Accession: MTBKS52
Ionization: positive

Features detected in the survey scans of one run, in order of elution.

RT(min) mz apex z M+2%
14.04 531.398 2.0e1 - -
14.05 534.507 1.5e1 - -
14.05 562.530 1.6e1 - -
14.05 506.475 1.3e1 - -
14.06 223.987 5.7e1 - -
14.06 113.965 2.2e1 - -
14.06 795.537 1.3e1 - -
14.07 183.964 1.8e1 - -
14.07 468.454 1.6e1 - -
14.07 636.622 1.0e1 - -
14.08 245.879 1.9e1 - -
14.08 485.105 1.7e1 - -
14.08 592.583 1.3e1 - -
14.09 114.014 1.2e1 - -
14.09 101.503 1.2e1 - -
14.09 490.437 1.2e1 - -
14.10 478.431 1.5e1 - -
14.10 604.579 1.2e1 - -
14.10 642.591 1.0e1 - -
14.10 111.520 6.5e1 - -
14.10 137.965 2.1e1 - -
14.10 128.955 1.1e1 - -
14.11 224.991 2.0e1 - -
14.11 452.421 1.9e1 - -
14.11 566.563 1.9e1 - -
14.11 568.570 1.6e1 - -
14.12 110.019 3.0e1 - -
14.13 538.536 1.4e1 - -
14.14 243.885 4.7e1 - -
14.14 138.972 1.8e1 - -
14.14 480.450 1.7e1 - -
14.14 552.539 1.6e1 - -
14.14 550.529 1.4e1 - -
14.14 602.557 1.1e1 - -
14.15 279.231 3.9e1 - -
14.15 141.955 3.2e1 - -
14.15 355.287 2.5e1 - -
14.15 438.393 1.8e1 - -
14.15 100.957 1.8e1 - -
14.16 245.877 2.6e1 - -
14.16 524.514 1.6e1 - -
14.16 537.512 1.0e1 - -
14.16 110.016 2.5e1 - -
14.16 144.986 1.7e1 - -
14.16 464.423 1.7e1 - -
14.16 178.989 1.3e1 - -
14.17 286.909 2.0e1 - -
14.17 335.143 1.6e1 - -
14.17 618.602 1.4e1 - -
14.17 707.495 1.4e1 - -
14.17 494.483 1.2e1 - -
14.18 112.517 3.9e1 - -
14.18 165.988 3.0e1 - -
14.18 608.608 1.8e1 - -
14.18 101.508 1.7e1 - -
14.18 256.916 1.5e1 - -
14.19 113.015 3.9e1 - -
14.20 452.421 1.9e1 - -
14.20 604.569 1.6e1 - -
14.20 153.952 1.0e1 - -
14.21 478.447 2.2e1 - -
14.21 101.013 1.3e1 - -
14.21 178.991 1.5e1 - -
14.22 466.447 2.2e1 - -
14.22 592.567 2.0e1 - -
14.22 576.561 1.5e1 - -
14.22 606.590 1.4e1 - -
14.22 140.954 1.3e1 - -
14.24 113.018 2.9e1 - -
14.24 502.436 1.2e1 - -
14.25 141.981 4.8e1 - -
14.25 490.437 2.2e1 - -
14.25 156.989 1.7e1 - -
14.25 574.525 1.3e1 - -
14.26 241.889 3.0e1 - -
14.26 426.406 1.0e1 - -
14.27 112.519 4.1e1 - -
14.27 141.957 3.5e1 - -
14.27 578.560 2.1e1 - -
14.27 274.901 1.4e1 - -
14.27 603.563 1.2e1 - -
14.27 110.016 2.4e1 - -
14.27 520.495 2.2e1 - -
14.27 522.491 1.2e1 - -
14.27 504.452 1.2e1 - -
14.28 284.909 2.4e1 - -
14.29 622.621 2.4e1 - -
14.29 492.457 2.4e1 - -
14.29 575.405 2.3e1 - -
14.29 516.462 1.6e1 - -
14.29 634.626 1.6e1 - -
14.31 165.990 2.3e1 - -
14.31 526.535 1.7e1 - -
14.31 663.448 1.7e1 - -
14.31 550.502 1.6e1 - -
14.31 616.583 1.4e1 - -
14.32 186.980 4.9e1 - -
14.32 113.017 3.2e1 - -
14.32 633.413 1.4e1 - -
14.32 588.559 1.2e1 - -
